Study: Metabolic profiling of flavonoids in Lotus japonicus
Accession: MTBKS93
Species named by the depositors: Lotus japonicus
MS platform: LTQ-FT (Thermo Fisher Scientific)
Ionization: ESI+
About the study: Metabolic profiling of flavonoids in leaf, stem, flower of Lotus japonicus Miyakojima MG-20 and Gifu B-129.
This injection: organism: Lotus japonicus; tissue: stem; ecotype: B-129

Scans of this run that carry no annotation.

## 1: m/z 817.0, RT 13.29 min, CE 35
[
mz:242.0 height:8
mz:244.0 height:6
mz:343.9 height:13
mz:345.9 height:18
mz:347.9 height:8
mz:437.9 height:45
mz:438.9 height:12
mz:439.9 height:100
mz:440.9 height:19
mz:441.9 height:48
mz:443.9 height:5
mz:457.5 height:8
mz:459.4 height:5
mz:531.9 height:9
mz:533.8 height:13
mz:534.8 height:4
mz:535.8 height:5
mz:619.0 height:7
]

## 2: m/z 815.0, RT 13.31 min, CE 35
[
mz:242.0 height:10
mz:343.9 height:16
mz:345.8 height:17
mz:347.8 height:5
mz:348.0 height:6
mz:437.9 height:78
mz:438.8 height:15
mz:439.8 height:100
mz:440.8 height:13
mz:441.1 height:5
mz:441.9 height:22
mz:455.5 height:7
mz:457.5 height:5
mz:457.7 height:5
mz:531.9 height:11
mz:533.9 height:14
mz:535.9 height:5
mz:619.0 height:5
]

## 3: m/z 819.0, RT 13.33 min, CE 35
[
mz:241.9 height:6
mz:244.0 height:7
mz:343.9 height:5
mz:345.8 height:15
mz:347.7 height:9
mz:348.0 height:9
mz:437.9 height:18
mz:439.9 height:100
mz:440.9 height:15
mz:441.9 height:82
mz:442.9 height:11
mz:443.8 height:13
mz:457.5 height:6
mz:459.5 height:4
mz:533.9 height:12
mz:535.7 height:7
mz:536.0 height:8
mz:619.0 height:5
]

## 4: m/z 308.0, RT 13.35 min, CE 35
[
mz:130.0 height:4
mz:174.9 height:13
mz:179.0 height:4
mz:180.0 height:5
mz:201.9 height:35
mz:202.8 height:4
mz:208.0 height:7
mz:209.0 height:17
mz:238.0 height:5
mz:243.9 height:100
mz:244.9 height:28
mz:245.8 height:4
mz:265.8 height:73
mz:266.8 height:6
mz:275.6 height:4
mz:279.9 height:89
mz:281.0 height:15
mz:298.6 height:6
]

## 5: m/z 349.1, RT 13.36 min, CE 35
[
mz:187.0 height:6
mz:215.8 height:3
mz:259.8 height:37
mz:273.1 height:6
mz:273.8 height:4
mz:274.2 height:3
mz:285.3 height:4
mz:286.9 height:24
mz:287.3 height:33
mz:287.7 height:50
mz:289.0 height:4
mz:303.6 height:7
mz:305.8 height:100
mz:317.0 height:37
mz:318.1 height:7
mz:330.8 height:5
mz:331.2 height:8
mz:340.3 height:6
]

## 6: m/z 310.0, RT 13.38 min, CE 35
[
mz:174.9 height:7
mz:176.9 height:11
mz:201.9 height:20
mz:203.9 height:22
mz:208.0 height:6
mz:209.1 height:10
mz:210.0 height:7
mz:244.0 height:37
mz:245.0 height:20
mz:245.9 height:68
mz:246.8 height:18
mz:247.0 height:18
mz:266.7 height:7
mz:267.8 height:67
mz:268.8 height:6
mz:280.9 height:12
mz:281.9 height:100
mz:283.0 height:13
]

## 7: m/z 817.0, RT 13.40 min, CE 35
[
mz:241.9 height:6
mz:343.9 height:9
mz:345.9 height:17
mz:346.9 height:5
mz:347.8 height:10
mz:437.9 height:33
mz:438.9 height:12
mz:439.9 height:100
mz:440.9 height:21
mz:441.9 height:47
mz:442.8 height:6
mz:457.4 height:9
mz:531.8 height:6
mz:532.0 height:5
mz:533.8 height:13
mz:534.8 height:6
mz:535.8 height:5
mz:619.1 height:5
]

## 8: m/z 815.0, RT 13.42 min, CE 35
[
mz:242.0 height:10
mz:342.0 height:4
mz:343.9 height:14
mz:345.8 height:21
mz:347.8 height:7
mz:437.9 height:74
mz:439.0 height:14
mz:439.9 height:100
mz:440.9 height:9
mz:441.9 height:24
mz:455.6 height:4
mz:456.6 height:4
mz:531.8 height:9
mz:533.8 height:14
mz:550.0 height:4
mz:619.0 height:5
mz:619.2 height:5
mz:682.0 height:4
]

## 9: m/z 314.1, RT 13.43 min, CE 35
[
mz:129.9 height:100
mz:134.9 height:16
mz:151.9 height:11
mz:180.0 height:23
mz:240.5 height:24
mz:249.5 height:61
mz:250.0 height:14
mz:276.5 height:18
mz:277.1 height:8
mz:282.5 height:34
mz:282.9 height:10
mz:283.5 height:8
mz:296.6 height:14
mz:296.9 height:11
mz:305.0 height:9
mz:305.6 height:74
mz:306.1 height:16
mz:306.4 height:12
]

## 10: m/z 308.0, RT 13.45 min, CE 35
[
mz:174.9 height:11
mz:180.0 height:6
mz:201.9 height:31
mz:203.0 height:4
mz:208.0 height:8
mz:209.0 height:9
mz:215.9 height:3
mz:222.8 height:3
mz:232.5 height:3
mz:237.7 height:3
mz:243.9 height:92
mz:245.0 height:24
mz:246.0 height:3
mz:265.8 height:56
mz:266.8 height:9
mz:280.0 height:100
mz:281.0 height:13
mz:298.5 height:6
]

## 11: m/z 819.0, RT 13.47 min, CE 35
[
mz:242.0 height:7
mz:244.0 height:6
mz:343.9 height:5
mz:345.9 height:22
mz:347.9 height:13
mz:437.9 height:18
mz:438.8 height:5
mz:439.9 height:88
mz:440.9 height:22
mz:441.9 height:100
mz:442.9 height:14
mz:443.9 height:19
mz:459.4 height:6
mz:533.9 height:12
mz:535.9 height:13
mz:536.8 height:4
mz:619.0 height:4
mz:621.0 height:7
]

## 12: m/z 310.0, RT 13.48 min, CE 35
[
mz:176.9 height:8
mz:201.9 height:14
mz:203.9 height:25
mz:208.0 height:8
mz:209.0 height:9
mz:209.9 height:7
mz:211.0 height:5
mz:244.0 height:36
mz:245.0 height:27
mz:245.9 height:72
mz:247.0 height:14
mz:266.6 height:6
mz:266.9 height:7
mz:267.8 height:66
mz:268.9 height:8
mz:280.9 height:13
mz:282.0 height:100
mz:282.9 height:14
]

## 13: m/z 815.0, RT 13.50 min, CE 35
[
mz:241.9 height:11
mz:244.0 height:5
mz:259.8 height:4
mz:343.9 height:14
mz:345.9 height:22
mz:437.9 height:68
mz:438.9 height:14
mz:439.9 height:100
mz:440.7 height:5
mz:441.0 height:8
mz:441.9 height:28
mz:455.4 height:5
mz:457.5 height:8
mz:532.0 height:9
mz:532.7 height:4
mz:533.9 height:17
mz:618.8 height:6
mz:619.0 height:7
]

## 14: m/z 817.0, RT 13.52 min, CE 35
[
mz:241.9 height:9
mz:244.0 height:5
mz:343.9 height:7
mz:345.9 height:24
mz:347.9 height:8
mz:437.9 height:34
mz:438.8 height:7
mz:439.1 height:13
mz:439.9 height:100
mz:440.9 height:21
mz:441.9 height:57
mz:442.9 height:6
mz:443.9 height:6
mz:455.8 height:5
mz:457.4 height:7
mz:533.8 height:12
mz:536.0 height:10
mz:619.1 height:11
]

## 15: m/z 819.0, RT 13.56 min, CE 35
[
mz:242.0 height:5
mz:244.0 height:4
mz:343.9 height:7
mz:345.8 height:16
mz:347.9 height:13
mz:438.0 height:16
mz:438.9 height:5
mz:439.9 height:100
mz:440.9 height:20
mz:441.9 height:77
mz:442.8 height:12
mz:443.9 height:13
mz:457.3 height:4
mz:457.5 height:5
mz:533.9 height:13
mz:535.9 height:10
mz:619.0 height:5
mz:621.0 height:5
]

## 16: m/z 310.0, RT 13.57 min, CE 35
[
mz:174.9 height:6
mz:176.9 height:9
mz:201.8 height:12
mz:203.9 height:23
mz:209.0 height:10
mz:239.9 height:7
mz:243.9 height:29
mz:245.0 height:20
mz:246.0 height:71
mz:246.9 height:14
mz:266.8 height:6
mz:267.8 height:65
mz:268.8 height:7
mz:280.8 height:8
mz:281.1 height:9
mz:281.9 height:100
mz:282.8 height:7
mz:283.0 height:10
]

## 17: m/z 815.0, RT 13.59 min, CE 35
[
mz:242.0 height:10
mz:243.9 height:3
mz:244.1 height:3
mz:343.9 height:12
mz:345.8 height:13
mz:347.8 height:3
mz:437.9 height:62
mz:438.9 height:13
mz:439.9 height:100
mz:440.8 height:7
mz:441.8 height:20
mz:457.1 height:4
mz:457.5 height:4
mz:531.9 height:7
mz:533.9 height:10
mz:535.9 height:3
mz:617.0 height:3
mz:619.0 height:4
]

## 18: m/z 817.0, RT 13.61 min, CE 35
[
mz:241.9 height:8
mz:343.9 height:10
mz:345.9 height:22
mz:347.9 height:7
mz:437.9 height:31
mz:438.9 height:8
mz:439.9 height:100
mz:440.9 height:18
mz:441.9 height:58
mz:442.8 height:6
mz:443.8 height:6
mz:457.5 height:6
mz:457.7 height:6
mz:459.6 height:6
mz:533.8 height:9
mz:535.9 height:6
mz:618.9 height:5
mz:619.1 height:6
]

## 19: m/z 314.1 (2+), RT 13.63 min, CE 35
[
mz:129.9 height:100
mz:240.5 height:18
mz:249.5 height:69
mz:249.9 height:18
mz:273.4 height:8
mz:276.5 height:16
mz:277.0 height:8
mz:282.5 height:48
mz:305.0 height:17
mz:305.5 height:55
mz:306.0 height:21
mz:306.6 height:10
mz:369.0 height:95
mz:370.0 height:14
mz:371.0 height:9
mz:498.0 height:75
mz:499.0 height:11
mz:538.1 height:8
]

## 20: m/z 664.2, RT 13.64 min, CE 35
[
mz:211.0 height:19
mz:254.9 height:28
mz:264.8 height:39
mz:306.8 height:51
mz:322.7 height:14
mz:323.0 height:13
mz:364.7 height:100
mz:438.0 height:16
mz:438.2 height:19
mz:438.7 height:43
mz:454.6 height:23
mz:460.4 height:12
mz:460.6 height:16
mz:496.5 height:30
mz:536.0 height:21
mz:628.0 height:12
mz:628.6 height:31
mz:628.7 height:28
]

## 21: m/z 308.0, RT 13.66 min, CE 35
[
mz:105.9 height:3
mz:130.0 height:5
mz:174.9 height:12
mz:178.9 height:6
mz:180.0 height:4
mz:201.9 height:40
mz:203.0 height:5
mz:207.9 height:6
mz:209.0 height:12
mz:215.8 height:4
mz:237.9 height:5
mz:243.9 height:84
mz:245.0 height:24
mz:265.8 height:62
mz:266.9 height:6
mz:279.9 height:100
mz:280.9 height:10
mz:290.0 height:5
]

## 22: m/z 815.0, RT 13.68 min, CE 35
[
mz:242.0 height:12
mz:341.9 height:5
mz:343.8 height:12
mz:344.0 height:9
mz:345.9 height:19
mz:347.8 height:6
mz:437.9 height:49
mz:438.9 height:17
mz:439.9 height:100
mz:440.8 height:9
mz:441.9 height:25
mz:455.5 height:5
mz:456.9 height:5
mz:457.4 height:5
mz:457.6 height:10
mz:532.0 height:7
mz:533.9 height:15
mz:619.0 height:5
]

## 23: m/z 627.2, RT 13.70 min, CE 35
[
mz:231.0 height:1
mz:369.0 height:89
mz:370.0 height:14
mz:408.8 height:2
mz:409.1 height:1
mz:423.1 height:2
mz:439.9 height:4
mz:440.8 height:2
mz:441.9 height:1
mz:480.1 height:5
mz:498.0 height:100
mz:499.1 height:25
mz:537.9 height:2
mz:538.2 height:2
mz:552.0 height:1
mz:553.1 height:2
mz:609.1 height:17
mz:610.1 height:6
]

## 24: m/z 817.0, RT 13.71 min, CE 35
[
mz:241.9 height:6
mz:343.9 height:6
mz:345.9 height:15
mz:347.9 height:4
mz:437.9 height:34
mz:439.0 height:9
mz:439.9 height:100
mz:441.0 height:15
mz:441.9 height:40
mz:442.9 height:4
mz:443.9 height:4
mz:457.3 height:5
mz:457.7 height:4
mz:531.9 height:7
mz:533.9 height:11
mz:534.9 height:3
mz:535.9 height:7
mz:619.0 height:5
]

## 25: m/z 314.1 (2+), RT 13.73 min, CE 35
[
mz:129.9 height:100
mz:240.4 height:13
mz:240.5 height:14
mz:249.5 height:87
mz:249.9 height:9
mz:276.5 height:23
mz:277.0 height:12
mz:282.5 height:27
mz:305.0 height:10
mz:305.5 height:61
mz:306.1 height:23
mz:306.4 height:10
mz:369.0 height:82
mz:370.1 height:11
mz:408.9 height:9
mz:498.0 height:56
mz:499.1 height:11
mz:537.9 height:10
]

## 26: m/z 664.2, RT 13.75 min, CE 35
[
mz:211.0 height:28
mz:254.9 height:33
mz:264.9 height:52
mz:306.8 height:51
mz:364.6 height:100
mz:364.9 height:99
mz:402.8 height:16
mz:421.0 height:15
mz:438.6 height:46
mz:454.7 height:22
mz:460.8 height:15
mz:496.2 height:27
mz:496.5 height:30
mz:536.0 height:49
mz:592.8 height:14
mz:628.3 height:39
mz:628.6 height:36
mz:647.0 height:15
]

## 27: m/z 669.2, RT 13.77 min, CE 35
[
mz:304.9 height:7
mz:305.1 height:8
mz:329.1 height:4
mz:387.0 height:21
mz:419.0 height:17
mz:479.1 height:100
mz:480.0 height:18
mz:481.1 height:4
mz:519.1 height:9
mz:520.1 height:4
mz:521.1 height:15
mz:593.1 height:5
mz:609.1 height:27
mz:609.9 height:4
mz:610.2 height:5
mz:633.0 height:4
mz:633.2 height:4
mz:651.1 height:11
]

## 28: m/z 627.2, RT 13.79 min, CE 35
[
mz:224.9 height:1
mz:369.0 height:92
mz:370.0 height:15
mz:409.0 height:2
mz:422.9 height:3
mz:423.1 height:3
mz:440.0 height:3
mz:480.0 height:5
mz:498.0 height:100
mz:499.1 height:16
mz:513.8 height:1
mz:538.1 height:2
mz:551.9 height:1
mz:552.2 height:2
mz:608.1 height:1
mz:609.1 height:21
mz:610.1 height:5
]

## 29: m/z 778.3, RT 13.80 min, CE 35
[
mz:228.8 height:21
mz:255.0 height:68
mz:264.7 height:19
mz:265.0 height:31
mz:286.8 height:20
mz:306.9 height:47
mz:307.1 height:48
mz:322.8 height:33
mz:364.1 height:29
mz:364.7 height:100
mz:365.1 height:29
mz:496.0 height:20
mz:496.5 height:23
mz:610.0 height:29
mz:627.9 height:93
mz:628.6 height:43
mz:629.1 height:40
mz:760.1 height:40
]

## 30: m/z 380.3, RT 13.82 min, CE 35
[
mz:117.1 height:1
mz:132.0 height:2
mz:173.0 height:4
mz:249.0 height:100
mz:250.0 height:4
mz:261.1 height:1
mz:309.9 height:4
mz:310.9 height:17
mz:311.9 height:43
mz:312.9 height:5
mz:318.8 height:1
mz:360.9 height:2
mz:361.1 height:2
mz:361.9 height:2
]
